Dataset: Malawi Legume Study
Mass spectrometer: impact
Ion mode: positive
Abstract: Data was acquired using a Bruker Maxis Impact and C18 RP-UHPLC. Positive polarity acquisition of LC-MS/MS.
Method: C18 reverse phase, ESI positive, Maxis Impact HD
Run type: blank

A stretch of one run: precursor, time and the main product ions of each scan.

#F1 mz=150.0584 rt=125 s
{(105.034,100) | (105.958,16) | (106.038,17) | (115.028,19) | (122.015,13) | (128.017,13) | (132.001,38)}

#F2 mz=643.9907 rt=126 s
{(149.058,57) | (221.037,55) | (278.962,53) | (337.109,100) | (354.929,49) | (366.118,49) | (387.196,51) | (401.473,65) | (434.003,55) | (456.113,49) | (466.065,51) | (492.955,57) | (549.937,53) | (554.090,49) | (602.016,67) | (603.026,59) | (623.040,53) | (642.030,73)}

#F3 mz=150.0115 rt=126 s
{(88.010,19) | (93.939,44) | (104.009,21) | (105.031,86) | (106.036,22) | (137.032,47) | (150.014,100)}

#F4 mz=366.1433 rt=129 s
{(105.020,68) | (178.038,79) | (186.162,63) | (205.090,82) | (253.107,45) | (289.133,100) | (323.011,42) | (323.152,53) | (341.865,45) | (358.227,55)}

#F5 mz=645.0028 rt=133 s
{(140.069,16) | (151.012,16) | (167.028,17) | (178.997,17) | (200.016,17) | (204.070,24) | (216.015,23) | (274.856,15) | (336.833,20) | (336.955,17) | (365.395,16) | (375.230,17) | (503.162,21) | (521.109,17) | (528.055,17) | (533.139,17) | (581.086,15) | (645.007,100)}

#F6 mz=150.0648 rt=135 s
{(105.035,99) | (106.976,26) | (107.960,33) | (131.990,29) | (132.103,38) | (139.029,53) | (146.028,31) | (148.083,47) | (150.066,100)}

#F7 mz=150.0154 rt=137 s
{(80.993,34) | (97.028,41) | (103.036,38) | (105.036,100) | (106.026,37) | (107.038,39) | (115.981,38) | (122.018,66) | (132.001,54) | (150.018,30)}

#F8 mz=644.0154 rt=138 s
{(131.959,6) | (136.927,7) | (140.067,4) | (252.918,5) | (325.095,6) | (362.929,5) | (436.170,6) | (463.519,6) | (477.514,6) | (517.974,5) | (537.122,7) | (552.495,6) | (602.013,5) | (612.480,7) | (622.047,5) | (641.018,12) | (641.510,7) | (644.013,100)}

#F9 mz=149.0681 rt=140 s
{(91.052,12) | (105.033,100) | (128.017,11) | (130.004,17) | (131.999,22) | (143.057,10)}

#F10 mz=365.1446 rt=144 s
{(105.033,62) | (149.019,100) | (159.061,65) | (243.062,59) | (261.937,81) | (294.968,43) | (311.016,70) | (313.131,65) | (337.214,43) | (347.314,54) | (349.194,46) | (355.845,81) | (357.237,62)}

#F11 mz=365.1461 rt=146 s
{(144.003,35) | (177.003,54) | (222.071,62) | (227.960,48) | (236.052,44) | (246.084,56) | (256.979,40) | (260.927,37) | (287.093,37) | (296.904,31) | (297.058,46) | (305.095,33) | (325.866,48) | (339.222,63) | (340.919,100) | (343.048,63) | (363.122,48)}

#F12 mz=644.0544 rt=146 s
{(136.076,47) | (300.920,38) | (304.997,36) | (313.844,36) | (329.180,39) | (365.810,36) | (388.089,36) | (414.118,36) | (415.422,42) | (467.053,58) | (503.080,41) | (504.098,38) | (522.294,48) | (562.044,55) | (600.095,39) | (601.992,59) | (604.648,47) | (641.010,100)}

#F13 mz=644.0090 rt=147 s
{(318.092,4) | (334.056,5) | (337.125,9) | (368.852,4) | (386.045,4) | (406.659,5) | (437.349,6) | (506.264,5) | (523.595,5) | (528.031,4) | (528.855,4) | (533.503,4) | (571.939,5) | (580.511,4) | (586.016,4) | (602.023,4) | (641.005,12) | (644.010,100)}

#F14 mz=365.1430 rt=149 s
{(90.973,68) | (117.069,85) | (161.064,53) | (195.018,82) | (202.034,100) | (204.003,68) | (219.050,85) | (238.956,79) | (243.103,74) | (247.022,62) | (260.962,59) | (284.046,56) | (320.935,91) | (327.911,56) | (338.132,68) | (341.893,76) | (345.199,79) | (357.240,68)}

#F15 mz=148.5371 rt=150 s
{(77.044,26) | (95.083,21) | (98.018,27) | (99.000,30) | (105.036,100) | (105.970,41) | (122.020,18) | (130.006,25) | (130.087,21) | (131.085,21) | (144.043,34)}

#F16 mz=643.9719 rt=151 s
{(142.925,76) | (266.921,49) | (284.098,83) | (303.932,54) | (337.109,68) | (373.969,56) | (432.424,68) | (476.983,63) | (484.559,83) | (493.838,61) | (501.477,59) | (503.835,59) | (514.974,51) | (532.051,100) | (541.842,61) | (581.810,80) | (603.229,54) | (641.760,51)}

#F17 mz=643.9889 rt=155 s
{(215.021,76) | (259.908,89) | (260.979,68) | (274.954,84) | (295.685,89) | (314.060,100) | (341.410,70) | (386.894,65) | (402.858,73) | (443.977,73) | (452.934,81) | (460.454,89) | (496.380,70) | (501.029,73) | (504.773,73) | (524.571,68) | (568.595,76) | (582.021,92)}

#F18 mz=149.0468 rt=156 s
{(105.034,100) | (105.964,36) | (106.042,25) | (125.025,65) | (126.013,28) | (126.976,22) | (130.009,39)}

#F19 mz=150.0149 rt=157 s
{(82.015,47) | (86.034,38) | (105.036,70) | (106.034,32) | (106.997,27) | (132.005,52) | (140.033,73) | (150.017,100)}

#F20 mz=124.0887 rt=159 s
{(95.070,8) | (124.088,100)}

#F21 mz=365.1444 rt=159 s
{(130.886,42) | (136.064,50) | (139.972,42) | (161.010,56) | (174.057,73) | (215.055,58) | (235.038,54) | (267.910,40) | (294.885,40) | (303.137,58) | (310.113,38) | (315.876,40) | (316.872,48) | (330.115,67) | (331.021,100) | (335.992,63) | (346.124,60) | (362.446,46)}

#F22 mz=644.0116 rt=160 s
{(253.020,7) | (261.058,8) | (274.950,5) | (319.982,5) | (337.106,10) | (338.961,5) | (354.806,6) | (357.147,5) | (378.902,9) | (383.953,4) | (461.390,7) | (529.912,5) | (580.444,6) | (595.014,5) | (599.017,5) | (622.037,5) | (641.004,5) | (644.014,100)}

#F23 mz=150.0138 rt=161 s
{(104.007,33) | (104.067,22) | (105.035,100) | (106.038,26) | (122.020,40) | (123.121,28) | (132.001,41) | (150.015,95)}

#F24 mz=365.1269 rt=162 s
{(84.033,78) | (85.066,51) | (176.033,62) | (194.904,100) | (203.074,86) | (230.111,95) | (236.987,57) | (238.901,62) | (249.146,68) | (249.974,89) | (268.060,57) | (271.028,84) | (275.027,65) | (291.903,57) | (304.892,59) | (333.934,65) | (340.097,92) | (363.108,73)}

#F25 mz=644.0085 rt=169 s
{(187.054,8) | (196.981,7) | (202.983,9) | (297.948,9) | (322.922,7) | (376.953,10) | (386.022,7) | (410.779,7) | (420.840,8) | (532.555,8) | (540.056,7) | (541.026,9) | (560.403,8) | (561.588,7) | (578.169,10) | (622.014,11) | (631.023,7) | (644.010,100)}

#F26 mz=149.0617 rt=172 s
{(80.947,6) | (84.958,7) | (105.018,5) | (105.034,29) | (106.036,11) | (122.022,6) | (122.100,6) | (137.029,7) | (149.060,100)}

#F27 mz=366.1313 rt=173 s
{(201.871,63) | (207.138,63) | (220.990,91) | (245.058,84) | (248.047,63) | (250.117,66) | (264.940,72) | (271.049,66) | (285.096,84) | (285.134,87) | (295.958,84) | (307.125,87) | (324.992,63) | (341.239,66) | (357.186,78) | (357.898,100) | (358.052,97) | (359.252,69)}

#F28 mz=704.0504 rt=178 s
{(84.961,9) | (251.078,7) | (267.105,7) | (325.952,9) | (390.963,8) | (419.052,7) | (430.739,8) | (456.979,9) | (485.068,10) | (506.604,9) | (538.627,9) | (561.827,13) | (595.794,8) | (643.912,9) | (644.015,100) | (645.021,12) | (647.047,10) | (701.386,21)}

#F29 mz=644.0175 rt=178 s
{(202.992,10) | (229.062,12) | (234.024,9) | (243.045,10) | (251.163,9) | (324.953,12) | (365.042,9) | (376.817,12) | (385.922,8) | (391.739,14) | (399.067,11) | (460.474,10) | (520.771,8) | (532.948,9) | (565.047,8) | (567.111,14) | (601.892,13) | (644.008,100)}

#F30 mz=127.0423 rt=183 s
{(84.960,29) | (94.022,7) | (102.971,9) | (109.038,9) | (120.974,8) | (127.039,100)}

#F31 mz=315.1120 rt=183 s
{(105.034,18) | (148.961,3) | (149.059,100) | (150.065,15)}

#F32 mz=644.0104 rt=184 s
{(234.853,12) | (254.932,8) | (337.104,10) | (348.161,8) | (432.034,7) | (439.476,9) | (450.918,8) | (509.937,9) | (510.367,13) | (524.342,7) | (538.415,8) | (543.723,11) | (554.946,8) | (572.920,8) | (600.854,8) | (609.315,8) | (640.994,9) | (644.010,100)}

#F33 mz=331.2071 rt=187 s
{(91.039,7) | (112.988,5) | (149.060,94) | (149.824,6) | (192.009,9) | (194.989,5) | (234.000,6) | (239.975,5) | (244.973,6) | (245.022,6) | (245.074,7) | (247.030,5) | (258.123,7) | (260.940,5) | (329.135,6) | (329.164,7) | (329.191,17) | (331.209,100)}

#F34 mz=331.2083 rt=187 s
{(105.073,3) | (106.037,3) | (125.096,3) | (149.059,89) | (150.062,7) | (178.999,3) | (207.124,4) | (237.078,3) | (267.013,3) | (284.023,4) | (285.885,3) | (304.326,3) | (310.069,4) | (311.158,3) | (320.255,5) | (329.197,7) | (329.256,4) | (331.208,100)}

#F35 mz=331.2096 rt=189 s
{(105.034,3) | (149.059,37) | (150.060,5) | (168.949,2) | (172.105,2) | (177.116,2) | (180.993,2) | (187.020,2) | (189.127,2) | (195.955,2) | (250.024,2) | (261.736,3) | (268.006,2) | (313.148,2) | (318.108,2) | (329.193,6) | (329.252,4) | (331.209,100)}

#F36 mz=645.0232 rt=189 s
{(149.062,28) | (258.971,31) | (328.852,28) | (379.013,24) | (389.037,23) | (401.872,25) | (459.062,26) | (459.433,30) | (526.525,30) | (541.119,26) | (544.160,30) | (556.907,21) | (571.029,24) | (572.920,25) | (587.453,26) | (594.672,21) | (603.017,21) | (645.016,100)}

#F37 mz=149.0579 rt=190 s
{(89.942,5) | (105.016,4) | (105.032,18) | (105.049,5) | (116.003,7) | (128.023,5) | (132.005,12) | (137.019,6) | (138.033,5) | (149.059,100)}

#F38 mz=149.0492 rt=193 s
{(105.014,60) | (105.035,100) | (130.088,32)}

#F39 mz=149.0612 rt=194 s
{(105.034,25) | (117.011,3) | (122.022,3) | (126.067,3) | (127.012,3) | (139.015,4) | (149.059,100)}

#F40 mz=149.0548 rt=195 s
{(105.035,100) | (127.007,34) | (127.912,19) | (131.987,20) | (139.986,24)}

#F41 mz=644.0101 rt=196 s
{(131.000,7) | (204.956,7) | (242.954,7) | (249.963,7) | (353.898,6) | (395.083,7) | (437.307,7) | (446.803,6) | (475.905,7) | (485.082,10) | (543.428,8) | (561.995,6) | (579.050,6) | (621.982,6) | (623.232,12) | (629.996,7) | (642.088,7) | (644.011,100)}

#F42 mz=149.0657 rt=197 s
{(99.046,28) | (105.033,100) | (110.071,25) | (132.003,26) | (138.033,29)}

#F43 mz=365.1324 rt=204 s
{(164.079,8) | (214.005,8) | (216.988,5) | (237.030,7) | (240.912,6) | (245.731,7) | (254.906,6) | (271.030,6) | (299.372,7) | (302.924,5) | (323.097,7) | (328.119,7) | (331.285,7) | (339.214,6) | (363.137,7) | (365.136,100)}

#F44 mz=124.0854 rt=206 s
{(79.017,6) | (80.058,6) | (84.964,7) | (116.972,5) | (124.087,100)}

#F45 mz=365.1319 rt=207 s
{(170.009,8) | (175.113,8) | (197.025,10) | (201.009,12) | (211.144,9) | (213.989,11) | (231.004,6) | (244.077,8) | (251.120,7) | (262.022,8) | (283.013,6) | (285.182,8) | (286.943,11) | (303.982,7) | (314.207,8) | (315.086,12) | (363.326,9) | (365.136,100)}

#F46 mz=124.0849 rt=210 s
{(79.055,9) | (82.929,12) | (100.946,8) | (102.969,7) | (124.087,100)}

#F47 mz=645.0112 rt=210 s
{(112.050,72) | (129.070,52) | (136.073,68) | (142.946,62) | (192.911,48) | (207.106,62) | (326.920,54) | (337.041,48) | (354.853,50) | (358.351,48) | (378.026,80) | (395.193,52) | (494.805,50) | (496.153,60) | (497.925,86) | (556.895,54) | (579.029,100) | (622.003,68)}

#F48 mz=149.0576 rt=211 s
{(85.050,3) | (88.953,5) | (95.048,3) | (105.036,17) | (128.024,5) | (130.086,5) | (137.046,5) | (139.008,3) | (149.060,100)}

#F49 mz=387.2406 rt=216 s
{(134.999,32) | (140.083,22) | (159.062,35) | (170.049,21) | (194.015,19) | (215.027,32) | (223.065,23) | (245.099,19) | (289.082,18) | (299.139,19) | (303.102,26) | (332.104,33) | (332.397,33) | (336.960,22) | (358.944,24) | (384.223,23) | (385.289,21) | (387.242,100)}

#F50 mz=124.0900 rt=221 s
{(84.045,7) | (113.965,5) | (124.088,100)}

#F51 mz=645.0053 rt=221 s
{(103.033,62) | (200.088,57) | (237.109,71) | (246.884,69) | (271.885,74) | (304.865,55) | (332.947,69) | (334.098,62) | (337.112,95) | (359.005,55) | (379.001,71) | (394.132,60) | (407.055,100) | (454.521,79) | (477.137,76) | (523.992,74) | (539.801,62) | (642.015,71)}

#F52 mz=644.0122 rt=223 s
{(160.000,7) | (181.020,9) | (215.022,6) | (252.014,6) | (257.062,5) | (285.071,5) | (285.099,7) | (305.037,7) | (442.952,6) | (453.862,7) | (479.044,7) | (509.129,6) | (521.006,7) | (574.928,8) | (575.570,5) | (621.046,7) | (641.021,9) | (644.012,100)}

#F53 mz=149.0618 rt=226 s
{(105.033,25) | (106.044,8) | (129.978,5) | (129.998,4) | (130.088,12) | (149.059,100)}

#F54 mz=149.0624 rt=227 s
{(80.949,5) | (88.073,4) | (105.035,13) | (107.087,4) | (122.021,3) | (130.083,6) | (130.889,4) | (131.999,4) | (134.016,3) | (135.048,3) | (149.060,100)}

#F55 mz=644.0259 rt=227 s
{(177.004,100) | (197.035,59) | (226.955,62) | (249.896,57) | (256.088,57) | (259.097,54) | (327.150,59) | (330.165,57) | (337.103,100) | (433.965,73) | (450.862,86) | (462.974,73) | (480.100,68) | (502.975,68) | (508.443,86) | (547.418,89) | (548.985,65) | (586.473,62)}

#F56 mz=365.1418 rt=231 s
{(100.069,8) | (145.928,6) | (149.018,7) | (152.054,7) | (169.015,6) | (177.006,6) | (180.103,5) | (187.114,7) | (206.001,8) | (229.991,5) | (243.096,7) | (263.082,8) | (269.127,7) | (296.946,8) | (340.247,9) | (346.060,9) | (349.893,9) | (365.137,100)}

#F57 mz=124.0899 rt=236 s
{(84.958,3) | (122.095,5) | (124.087,100)}

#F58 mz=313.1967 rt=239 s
{(97.061,3) | (105.034,17) | (149.058,100) | (177.017,4) | (190.044,3) | (204.939,4) | (222.018,3) | (238.008,3) | (245.032,3) | (248.107,5) | (249.183,3) | (254.944,4) | (271.154,6) | (279.718,4) | (286.098,3) | (288.933,3) | (292.136,4) | (313.196,39)}

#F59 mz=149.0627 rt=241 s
{(93.073,8) | (105.034,33) | (106.025,8) | (108.085,6) | (126.035,8) | (142.991,9) | (146.996,7) | (149.060,100)}

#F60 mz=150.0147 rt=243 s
{(80.993,17) | (89.061,39) | (97.988,21) | (105.035,94) | (118.035,29) | (123.044,18) | (126.022,32) | (126.987,32) | (137.027,28) | (150.015,100)}

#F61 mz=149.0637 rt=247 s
{(84.960,5) | (97.992,4) | (98.021,6) | (105.032,18) | (121.035,4) | (126.999,5) | (129.981,4) | (130.086,7) | (131.088,6) | (131.931,6) | (132.002,8) | (146.017,3) | (149.060,100)}

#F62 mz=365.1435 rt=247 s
{(85.019,55) | (145.022,60) | (177.013,57) | (206.025,81) | (230.065,64) | (246.003,71) | (272.876,62) | (279.161,55) | (289.057,100) | (292.126,95) | (299.906,55) | (301.988,50) | (329.288,69) | (345.172,86) | (347.136,57) | (362.996,67) | (363.143,95) | (363.180,55)}

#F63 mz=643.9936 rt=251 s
{(158.926,84) | (289.090,63) | (319.053,84) | (321.099,68) | (346.924,76) | (420.956,87) | (466.236,68) | (472.127,71) | (477.427,97) | (503.493,63) | (518.023,74) | (525.908,100) | (549.690,63) | (565.160,92) | (581.029,71) | (622.997,68) | (640.389,84) | (641.012,74)}

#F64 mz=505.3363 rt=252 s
{(171.041,6) | (173.100,7) | (211.018,7) | (219.056,9) | (319.142,7) | (327.080,6) | (345.185,14) | (365.957,9) | (382.834,7) | (397.412,10) | (401.139,7) | (459.058,7) | (461.466,8) | (464.048,9) | (474.201,8) | (480.026,8) | (503.261,9) | (505.335,100)}

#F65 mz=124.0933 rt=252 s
{(83.062,100) | (84.959,43) | (108.065,43)}

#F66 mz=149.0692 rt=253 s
{(105.034,100) | (106.038,43)}

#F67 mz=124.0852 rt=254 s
{(84.045,5) | (84.961,5) | (102.967,7) | (124.086,100)}

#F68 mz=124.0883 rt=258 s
{(84.056,4) | (122.064,4) | (124.086,100)}

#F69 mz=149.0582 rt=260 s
{(90.906,2) | (105.033,11) | (122.019,6) | (126.046,3) | (130.087,3) | (132.002,3) | (149.060,100)}

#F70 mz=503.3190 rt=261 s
{(149.046,7) | (161.010,7) | (175.029,11) | (175.131,8) | (196.980,7) | (215.027,10) | (218.042,7) | (309.861,12) | (324.048,16) | (364.067,10) | (381.830,11) | (393.028,8) | (403.023,10) | (415.010,7) | (435.466,8) | (442.264,10) | (448.019,8) | (503.320,100)}

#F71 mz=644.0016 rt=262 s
{(113.060,10) | (277.122,9) | (289.926,7) | (298.952,8) | (302.991,10) | (317.135,7) | (354.008,8) | (356.947,9) | (382.017,8) | (391.088,9) | (397.744,8) | (408.939,7) | (418.969,7) | (465.538,9) | (473.981,8) | (530.999,9) | (555.889,7) | (644.006,100)}

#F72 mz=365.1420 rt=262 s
{(124.121,83) | (137.061,55) | (204.920,90) | (234.077,76) | (264.955,90) | (277.145,66) | (290.002,100) | (300.973,83) | (304.939,93) | (320.013,59) | (321.848,62) | (356.218,79) | (360.033,83)}

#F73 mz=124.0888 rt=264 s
{(83.058,5) | (84.961,5) | (124.085,100)}

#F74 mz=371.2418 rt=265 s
{(110.977,10) | (134.993,10) | (147.126,14) | (151.982,9) | (210.066,9) | (247.929,11) | (267.983,10) | (310.095,9) | (324.214,13) | (335.022,11) | (337.994,9) | (349.000,10) | (355.270,11) | (358.008,17) | (360.011,11) | (369.024,9) | (369.360,16) | (371.241,100)}
